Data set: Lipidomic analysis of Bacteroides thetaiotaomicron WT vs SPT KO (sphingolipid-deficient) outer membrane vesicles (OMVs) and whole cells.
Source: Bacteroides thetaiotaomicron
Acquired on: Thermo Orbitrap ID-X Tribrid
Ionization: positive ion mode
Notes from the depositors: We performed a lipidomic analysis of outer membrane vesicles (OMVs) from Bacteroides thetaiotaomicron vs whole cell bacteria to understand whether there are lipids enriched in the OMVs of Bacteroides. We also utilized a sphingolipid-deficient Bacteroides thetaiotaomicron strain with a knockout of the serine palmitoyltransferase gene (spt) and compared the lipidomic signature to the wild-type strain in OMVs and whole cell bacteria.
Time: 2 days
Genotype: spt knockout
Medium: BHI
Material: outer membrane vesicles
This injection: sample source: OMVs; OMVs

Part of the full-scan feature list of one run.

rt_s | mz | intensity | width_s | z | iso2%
805 | 674.811 | 8.9e4 | 36 | - | -
805 | 532.830 | 8.0e4 | 28 | - | -
805 | 514.844 | 5.7e4 | 5 | - | -
805 | 330.337 | 5.1e4 | 7 | - | -
805 | 598.825 | 2.1e5 | 140 | - | -
805 | 706.827 | 1.1e5 | 35 | - | -
805 | 620.824 | 6.7e4 | 21 | - | -
805 | 814.771 | 5.6e4 | 5 | - | -
805 | 672.804 | 5.4e4 | 8 | - | -
805 | 509.885 | 5.3e4 | 10 | - | -
805 | 724.785 | 5.0e4 | 5 | - | -
805 | 546.814 | 5.0e4 | 3 | - | -
806 | 412.899 | 8.4e4 | 37 | - | -
806 | 771.775 | 7.2e4 | 15 | - | -
806 | 468.926 | 7.2e4 | 34 | - | -
806 | 311.098 | 6.8e4 | 83 | - | -
806 | 1426.391 | 1.3e5 | 10 | - | -
806 | 533.812 | 5.9e4 | 3 | - | -
806 | 771.753 | 5.3e4 | 4 | - | -
807 | 816.752 | 2.0e5 | 36 | - | -
807 | 884.739 | 1.3e5 | 26 | - | -
807 | 518.843 | 1.1e5 | 16 | - | -
807 | 647.811 | 8.7e4 | 9 | - | -
807 | 651.810 | 8.6e4 | 44 | - | -
807 | 792.746 | 6.3e4 | 18 | - | -
807 | 839.739 | 5.9e4 | 9 | - | -
807 | 826.739 | 5.6e4 | 3 | - | -
807 | 512.416 | 5.1e4 | 3 | - | -
807 | 891.719 | 4.6e4 | 3 | - | -
807 | 746.783 | 1.8e5 | 62 | - | -
807 | 864.758 | 8.7e4 | 56 | - | -
807 | 458.275 | 6.4e4 | 117 | - | -
807 | 452.395 | 6.1e4 | 79 | - | -
807 | 555.846 | 5.9e4 | 2 | - | -
807 | 758.777 | 5.6e4 | 8 | - | -
807 | 782.814 | 5.4e4 | 9 | - | -
807 | 237.164 | 5.1e4 | 4 | - | -
807 | 1427.390 | 1.1e5 | 11 | 1 | -
807 | 622.801 | 9.0e4 | 29 | - | -
807 | 543.824 | 7.7e4 | 38 | - | -
807 | 714.825 | 7.5e4 | 40 | - | -
807 | 693.773 | 7.4e4 | 16 | - | -
807 | 764.769 | 6.1e4 | 6 | - | -
807 | 286.898 | 5.9e4 | 34 | - | -
807 | 744.759 | 5.6e4 | 4 | - | -
807 | 498.859 | 5.4e4 | 22 | - | -
807 | 798.763 | 4.9e4 | 3 | - | -
808 | 234.950 | 2.0e5 | 155 | - | -
808 | 586.831 | 1.2e5 | 16 | - | -
808 | 613.817 | 1.1e5 | 23 | - | -
808 | 1424.391 | 1.0e5 | 9 | - | -
808 | 830.768 | 1.0e5 | 27 | - | -
808 | 560.830 | 8.6e4 | 40 | - | -
808 | 311.940 | 7.4e4 | 49 | - | -
808 | 727.767 | 7.4e4 | 26 | - | -
808 | 648.462 | 6.7e4 | 31 | - | -
808 | 654.818 | 6.6e4 | 3 | - | -
808 | 568.871 | 4.8e4 | 3 | - | -
808 | 430.872 | 1.0e5 | 37 | - | -
808 | 628.794 | 9.4e4 | 16 | - | -
808 | 638.811 | 8.1e4 | 19 | - | -
808 | 607.800 | 7.8e4 | 17 | - | -
808 | 892.737 | 6.8e4 | 7 | - | -
808 | 571.856 | 6.2e4 | 28 | - | -
808 | 487.858 | 9.0e4 | 26 | - | -
808 | 625.827 | 7.2e4 | 35 | - | -
808 | 706.773 | 6.6e4 | 32 | - | -
808 | 361.866 | 5.2e4 | 5 | - | -
808 | 427.282 | 5.0e4 | 21 | - | -
809 | 709.781 | 9.8e4 | 26 | - | -
809 | 684.813 | 8.8e4 | 9 | - | -
809 | 765.758 | 6.3e4 | 3 | - | -
809 | 652.515 | 4.8e4 | 7 | - | -
809 | 336.886 | 4.8e4 | 5 | - | -
809 | 492.843 | 1.1e5 | 32 | - | -
809 | 489.853 | 9.9e4 | 33 | - | -
809 | 511.836 | 9.7e4 | 25 | - | -
809 | 688.768 | 8.2e4 | 27 | 1 | -
809 | 570.458 | 5.7e4 | 36 | - | -
809 | 316.881 | 5.4e4 | 23 | - | -
809 | 455.914 | 5.2e4 | 4 | - | -
809 | 959.705 | 4.9e4 | 4 | - | -
810 | 229.937 | 1.1e5 | 62 | - | -
810 | 332.316 | 8.1e4 | 39 | - | -
810 | 539.838 | 6.9e4 | 19 | - | -
810 | 518.860 | 6.1e4 | 13 | - | -
810 | 420.912 | 5.0e4 | 17 | - | -
810 | 690.789 | 9.9e4 | 20 | - | -
810 | 774.761 | 8.3e4 | 13 | - | -
810 | 537.395 | 7.6e4 | 40 | - | -
810 | 428.911 | 5.7e4 | 14 | - | -
810 | 558.868 | 5.4e4 | 23 | - | -
810 | 1425.392 | 1.4e5 | 11 | - | -
810 | 665.796 | 1.1e5 | 17 | - | -
810 | 373.910 | 9.0e4 | 45 | - | -
810 | 566.823 | 8.8e4 | 8 | - | -
810 | 648.801 | 8.7e4 | 19 | - | -
810 | 652.855 | 8.3e4 | 32 | - | -
810 | 833.745 | 7.1e4 | 28 | - | -
810 | 717.775 | 5.2e4 | 4 | - | -
810 | 498.836 | 4.6e4 | 2 | - | -
811 | 562.854 | 3.1e5 | 71 | - | -
811 | 448.834 | 2.1e5 | 101 | - | -
811 | 696.782 | 8.6e4 | 33 | - | -
811 | 218.911 | 8.5e4 | 40 | - | -
811 | 549.829 | 8.4e4 | 27 | - | -
811 | 570.823 | 8.2e4 | 31 | - | -
811 | 795.754 | 7.3e4 | 23 | - | -
811 | 864.707 | 6.9e4 | 31 | - | -
811 | 685.804 | 6.8e4 | 17 | - | -
811 | 565.828 | 5.6e4 | 7 | - | -
811 | 747.774 | 5.3e4 | 3 | - | -
811 | 593.839 | 5.2e4 | 8 | - | -
811 | 760.799 | 1.1e5 | 47 | - | -
811 | 878.722 | 8.6e4 | 29 | - | -
811 | 803.742 | 6.9e4 | 5 | - | -
811 | 804.769 | 6.4e4 | 25 | - | -
811 | 758.752 | 6.0e4 | 3 | - | -
811 | 898.755 | 5.8e4 | 10 | - | -
812 | 376.902 | 3.4e5 | 48 | - | -
812 | 454.910 | 3.0e5 | 75 | - | -
812 | 386.923 | 2.7e5 | 98 | - | -
812 | 454.867 | 2.3e5 | 264 | - | -
812 | 912.712 | 1.1e5 | 16 | - | -
812 | 552.837 | 1.0e5 | 35 | - | -
812 | 606.824 | 8.3e4 | 37 | - | -
812 | 444.888 | 8.3e4 | 39 | - | -
812 | 268.926 | 7.5e4 | 63 | - | -
812 | 918.729 | 6.6e4 | 7 | - | -
812 | 1014.696 | 6.3e4 | 16 | - | -
812 | 1002.687 | 6.1e4 | 3 | - | -
812 | 928.720 | 5.5e4 | 4 | - | -
812 | 754.782 | 2.4e5 | 49 | - | -
812 | 844.725 | 1.5e5 | 41 | - | -
812 | 359.895 | 1.2e5 | 41 | - | -
812 | 1068.671 | 7.3e4 | 11 | - | -
812 | 980.699 | 6.9e4 | 9 | - | -
812 | 926.728 | 6.6e4 | 34 | - | -
812 | 555.846 | 5.6e4 | 6 | - | -
812 | 237.164 | 5.4e4 | 19 | - | -
812 | 686.439 | 5.3e4 | 4 | - | -
812 | 594.800 | 5.1e4 | 6 | - | -
812 | 836.731 | 4.9e4 | 2 | - | -
812 | 686.794 | 3.2e5 | 46 | - | -
812 | 232.928 | 2.4e5 | 9 | - | -
812 | 646.780 | 2.3e5 | 104 | - | -
812 | 516.880 | 2.1e5 | 50 | - | -
812 | 782.754 | 2.1e5 | 45 | - | -
812 | 700.810 | 2.1e5 | 26 | - | -
812 | 592.808 | 1.5e5 | 48 | - | -
812 | 578.792 | 1.3e5 | 46 | - | -
812 | 666.812 | 1.3e5 | 77 | - | -
812 | 597.809 | 1.1e5 | 28 | - | -
812 | 290.925 | 1.1e5 | 37 | - | -
812 | 730.776 | 1.0e5 | 29 | - | -
812 | 511.856 | 1.0e5 | 80 | - | -
812 | 1000.683 | 1.0e5 | 8 | - | -
812 | 762.780 | 9.6e4 | 30 | - | -
812 | 413.866 | 9.0e4 | 24 | - | -
812 | 745.776 | 8.1e4 | 5 | - | -
812 | 559.845 | 7.4e4 | 10 | - | -
812 | 777.769 | 7.0e4 | 4 | - | -
812 | 702.786 | 6.7e4 | 8 | - | -
812 | 322.952 | 6.5e4 | 39 | - | -
812 | 1006.699 | 6.1e4 | 12 | - | -
812 | 901.733 | 5.8e4 | 9 | - | -
812 | 810.785 | 5.4e4 | 5 | - | -
812 | 298.894 | 5.0e4 | 4 | - | -
813 | 632.823 | 2.0e5 | 38 | - | -
813 | 737.783 | 7.0e4 | 9 | - | -
813 | 424.363 | 6.2e4 | 94 | - | -
813 | 634.798 | 5.3e4 | 12 | - | -
813 | 817.756 | 4.9e4 | 5 | - | -
813 | 390.917 | 2.3e5 | 49 | - | -
813 | 646.838 | 1.0e5 | 35 | - | -
813 | 770.774 | 7.0e4 | 7 | - | -
813 | 724.787 | 5.9e4 | 3 | - | -
813 | 503.268 | 5.5e4 | 23 | - | -
813 | 807.745 | 5.4e4 | 8 | - | -
813 | 579.844 | 5.1e4 | 10 | - | -
813 | 460.927 | 4.8e4 | 3 | - | -
814 | 734.749 | 1.3e5 | 29 | - | -
814 | 478.826 | 7.5e4 | 34 | - | -
814 | 484.844 | 7.1e4 | 4 | - | -
814 | 647.811 | 6.7e4 | 5 | - | -
814 | 802.787 | 6.0e4 | 9 | - | -
814 | 742.769 | 5.8e4 | 4 | - | -
814 | 1008.677 | 5.4e4 | 4 | - | -
814 | 672.804 | 4.9e4 | 3 | - | -
814 | 811.761 | 4.8e4 | 4 | - | -
814 | 362.886 | 2.3e5 | 39 | - | -
814 | 822.769 | 1.3e5 | 25 | - | -
814 | 447.347 | 7.3e4 | 86 | - | -
814 | 733.784 | 5.9e4 | 15 | - | -
814 | 891.718 | 4.7e4 | 3 | - | -
814 | 604.791 | 2.8e5 | 39 | - | -
814 | 638.840 | 2.1e5 | 65 | - | -
814 | 714.767 | 2.1e5 | 123 | - | -
814 | 796.770 | 1.2e5 | 37 | - | -
814 | 583.822 | 1.1e5 | 17 | - | -
814 | 236.072 | 7.5e4 | 43 | - | -
814 | 503.868 | 7.1e4 | 40 | - | -
814 | 656.799 | 5.9e4 | 4 | - | -
814 | 668.805 | 5.8e4 | 5 | - | -
814 | 381.298 | 5.6e4 | 33 | - | -
814 | 590.885 | 5.4e4 | 19 | - | -
815 | 332.892 | 3.0e5 | 161 | - | -
815 | 450.873 | 1.6e5 | 236 | - | -
815 | 662.788 | 9.8e4 | 18 | - | -
815 | 421.233 | 7.5e4 | 37 | - | -
815 | 873.732 | 7.4e4 | 6 | - | -
815 | 416.856 | 7.4e4 | 39 | - | -
815 | 765.759 | 7.0e4 | 7 | - | -
815 | 699.790 | 6.9e4 | 26 | - | -
815 | 860.733 | 6.8e4 | 12 | - | -
815 | 776.795 | 6.2e4 | 16 | - | -
815 | 1042.670 | 6.0e4 | 4 | - | -
815 | 350.902 | 5.8e4 | 17 | - | -
815 | 709.803 | 5.6e4 | 9 | - | -
815 | 563.857 | 4.8e4 | 3 | - | -
815 | 678.796 | 3.1e5 | 63 | - | -
815 | 522.897 | 1.5e5 | 67 | - | -
815 | 244.264 | 1.3e5 | 168 | - | -
815 | 790.753 | 1.1e5 | 26 | - | -
815 | 365.912 | 8.3e4 | 33 | - | -
815 | 814.770 | 5.9e4 | 16 | - | -
815 | 625.811 | 5.9e4 | 8 | - | -
815 | 619.810 | 5.8e4 | 19 | - | -
815 | 974.683 | 5.8e4 | 19 | - | -
815 | 782.813 | 5.1e4 | 6 | - | -
815 | 768.797 | 1.3e5 | 30 | - | -
815 | 330.896 | 1.3e5 | 36 | - | -
815 | 250.178 | 8.3e4 | 89 | - | -
815 | 774.815 | 5.6e4 | 3 | - | -
815 | 547.827 | 5.3e4 | 16 | - | -
816 | 530.837 | 2.7e5 | 141 | - | -
816 | 802.737 | 2.4e5 | 27 | - | -
816 | 652.797 | 2.2e5 | 150 | - | -
816 | 870.724 | 1.7e5 | 26 | - | -
816 | 505.840 | 7.3e4 | 80 | - | -
816 | 528.842 | 6.1e4 | 29 | - | -
816 | 546.814 | 5.7e4 | 17 | - | -
816 | 815.761 | 5.3e4 | 4 | - | -
816 | 368.901 | 5.2e4 | 25 | - | -
816 | 516.822 | 3.0e5 | 138 | - | -
816 | 232.928 | 1.8e5 | 2 | - | -
816 | 617.816 | 9.2e4 | 5 | - | -
816 | 706.798 | 5.8e4 | 4 | - | -
816 | 607.826 | 5.6e4 | 5 | - | -
816 | 842.748 | 5.1e4 | 2 | - | -
816 | 621.782 | 4.8e4 | 5 | - | -
816 | 716.789 | 4.8e4 | 6 | - | -
817 | 584.809 | 2.6e5 | 152 | - | -
817 | 576.815 | 1.2e5 | 20 | - | -
817 | 641.816 | 9.4e4 | 12 | - | -
817 | 348.868 | 8.9e4 | 29 | - | -
817 | 712.790 | 8.9e4 | 13 | - | -
817 | 495.869 | 8.7e4 | 43 | - | -
817 | 750.782 | 6.9e4 | 2 | - | -
817 | 826.740 | 5.7e4 | 11 | - | -
817 | 734.775 | 5.5e4 | 4 | - | -
817 | 692.811 | 2.3e5 | 61 | - | -
817 | 611.811 | 9.5e4 | 7 | - | -
817 | 770.774 | 7.1e4 | 2 | - | -
817 | 687.798 | 6.6e4 | 9 | - | -
817 | 808.754 | 1.9e5 | 44 | - | -
817 | 850.742 | 1.3e5 | 45 | - | -
817 | 644.802 | 1.2e5 | 26 | - | -
817 | 774.760 | 8.4e4 | 8 | - | -
817 | 906.695 | 8.2e4 | 48 | - | -
817 | 480.887 | 6.2e4 | 14 | - | -
817 | 540.447 | 5.1e4 | 4 | - | -
817 | 825.744 | 5.0e4 | 6 | - | -
818 | 452.870 | 3.0e5 | 262 | - | -
818 | 446.911 | 1.6e5 | 119 | - | -
818 | 427.882 | 1.5e5 | 44 | - | -
818 | 630.841 | 1.4e5 | 65 | - | -
818 | 876.741 | 9.0e4 | 25 | - | -
818 | 563.815 | 8.2e4 | 36 | - | -
818 | 351.896 | 7.3e4 | 29 | - | -
818 | 530.896 | 6.7e4 | 16 | - | -
818 | 1061.682 | 5.6e4 | 5 | - | -
818 | 698.828 | 5.5e4 | 10 | - | -
818 | 702.786 | 5.4e4 | 7 | - | -
818 | 776.793 | 5.2e4 | 11 | - | -
818 | 974.682 | 5.2e4 | 6 | - | -
818 | 525.851 | 5.1e4 | 3 | - | -
818 | 594.801 | 5.1e4 | 5 | - | -
818 | 798.763 | 4.6e4 | 3 | - | -
818 | 443.304 | 2.5e5 | 189 | - | -
818 | 600.817 | 9.7e4 | 24 | - | -
818 | 304.285 | 9.3e4 | 161 | - | -
818 | 761.761 | 8.2e4 | 34 | - | -
818 | 635.800 | 7.5e4 | 7 | - | -
818 | 708.750 | 7.2e4 | 34 | - | -
818 | 758.776 | 6.8e4 | 15 | - | -
818 | 354.885 | 5.3e4 | 34 | - | -
818 | 681.804 | 4.9e4 | 4 | - | -
819 | 318.876 | 2.7e5 | 158 | - | -
819 | 475.837 | 8.3e4 | 29 | - | -
819 | 839.739 | 6.0e4 | 2 | - | -
819 | 648.462 | 5.9e4 | 18 | - | -
819 | 717.776 | 5.3e4 | 4 | - | -
819 | 619.304 | 4.8e4 | 4 | - | -
819 | 302.938 | 3.2e5 | 162 | - | -
819 | 481.854 | 8.0e4 | 46 | - | -
819 | 514.844 | 7.1e4 | 16 | - | -
819 | 232.928 | 2.3e5 | 4 | - | -
819 | 616.825 | 1.9e5 | 57 | - | -
819 | 675.787 | 1.3e5 | 7 | 1 | -
819 | 631.803 | 1.1e5 | 12 | - | -
819 | 398.884 | 1.1e5 | 44 | - | -
819 | 805.745 | 5.9e4 | 11 | - | -
819 | 570.824 | 4.8e4 | 3 | - | -
819 | 931.728 | 4.7e4 | 2 | - | -
820 | 776.737 | 1.2e5 | 51 | - | -
820 | 741.769 | 6.8e4 | 4 | - | -
820 | 871.729 | 6.0e4 | 4 | - | -
820 | 553.824 | 5.3e4 | 3 | - | -
820 | 686.439 | 5.1e4 | 21 | - | -
820 | 504.845 | 5.1e4 | 3 | - | -
820 | 672.804 | 5.0e4 | 4 | - | -
820 | 1006.699 | 6.4e4 | 5 | - | -
820 | 555.846 | 5.5e4 | 6 | - | -
820 | 770.774 | 5.3e4 | 7 | - | -
821 | 641.794 | 9.3e4 | 28 | - | -
821 | 452.395 | 5.5e4 | 29 | - | -
821 | 742.769 | 5.3e4 | 3 | - | -
821 | 792.746 | 4.9e4 | 7 | - | -
821 | 486.867 | 2.1e5 | 74 | - | -
821 | 308.936 | 7.2e4 | 38 | - | -
821 | 842.748 | 6.7e4 | 3 | - | -
821 | 621.813 | 5.8e4 | 2 | - | -
821 | 512.416 | 5.7e4 | 33 | - | -
821 | 745.774 | 5.2e4 | 5 | - | -
821 | 634.798 | 5.0e4 | 3 | - | -
821 | 466.871 | 8.2e4 | 38 | - | -
821 | 521.852 | 6.2e4 | 41 | - | -
822 | 829.748 | 6.3e4 | 8 | - | -
822 | 680.828 | 5.8e4 | 5 | - | -
822 | 276.946 | 5.4e4 | 17 | - | -
822 | 679.799 | 5.2e4 | 3 | - | -
822 | 422.835 | 5.1e4 | 13 | - | -
822 | 764.770 | 5.5e4 | 9 | - | -
822 | 582.831 | 4.9e4 | 10 | - | -
822 | 549.842 | 4.6e4 | 11 | - | -
822 | 526.431 | 9.4e4 | 100 | - | -
822 | 228.196 | 6.3e4 | 32 | - | -
822 | 824.742 | 5.1e4 | 14 | - | -
822 | 652.515 | 5.0e4 | 12 | - | -
823 | 579.823 | 1.2e5 | 23 | - | -
823 | 918.729 | 6.8e4 | 10 | - | -
823 | 926.727 | 6.0e4 | 3 | - | -
823 | 741.769 | 5.3e4 | 6 | - | -
824 | 384.868 | 7.5e4 | 42 | - | -
824 | 336.913 | 7.1e4 | 67 | - | -
824 | 825.744 | 5.6e4 | 13 | - | -
824 | 640.817 | 5.1e4 | 14 | - | -
824 | 676.789 | 5.1e4 | 9 | - | -
824 | 568.870 | 5.0e4 | 14 | - | -
825 | 458.275 | 5.5e4 | 9 | - | -
825 | 744.777 | 4.8e4 | 8 | - | -
825 | 232.928 | 1.7e5 | 6 | - | -
825 | 720.784 | 1.4e5 | 135 | - | -
825 | 679.798 | 5.6e4 | 7 | - | -
826 | 694.784 | 5.4e4 | 14 | - | -
826 | 871.728 | 4.7e4 | 3 | - | -
826 | 590.826 | 1.2e5 | 161 | - | -
826 | 366.881 | 5.3e4 | 17 | - | -
827 | 658.814 | 1.1e5 | 13 | - | -
827 | 559.811 | 8.6e4 | 52 | - | -
827 | 554.855 | 7.5e4 | 13 | - | -
827 | 695.786 | 6.2e4 | 15 | - | -
828 | 390.885 | 5.9e4 | 18 | - | -
828 | 232.928 | 1.3e5 | 13 | - | -
828 | 497.841 | 1.1e5 | 43 | - | -
828 | 528.856 | 5.6e4 | 17 | - | -
828 | 763.773 | 5.0e4 | 11 | - | -
829 | 226.952 | 7.8e4 | 21 | - | -
829 | 260.927 | 5.3e4 | 15 | - | -
830 | 293.175 | 8.4e4 | 75 | - | -
830 | 565.828 | 7.1e4 | 29 | - | -
830 | 322.898 | 7.8e4 | 39 | - | -
830 | 298.894 | 5.6e4 | 21 | - | -
831 | 428.891 | 1.2e5 | 46 | - | -
831 | 503.858 | 5.6e4 | 9 | - | -
831 | 669.787 | 6.2e4 | 18 | - | -
832 | 254.910 | 6.8e4 | 61 | - | -
832 | 426.856 | 5.1e4 | 19 | - | -
832 | 435.870 | 8.9e4 | 22 | - | -
833 | 434.882 | 8.2e4 | 272 | - | -
833 | 275.164 | 6.0e4 | 33 | - | -
833 | 305.912 | 5.7e4 | 24 | - | -
834 | 633.815 | 4.9e4 | 10 | - | -
835 | 409.871 | 5.6e4 | 19 | - | -
836 | 471.841 | 1.0e5 | 21 | - | -
836 | 601.799 | 5.5e4 | 15 | - | -
837 | 680.481 | 5.5e4 | 31 | - | -
837 | 367.883 | 9.1e4 | 25 | - | -
837 | 403.854 | 8.8e4 | 24 | - | -
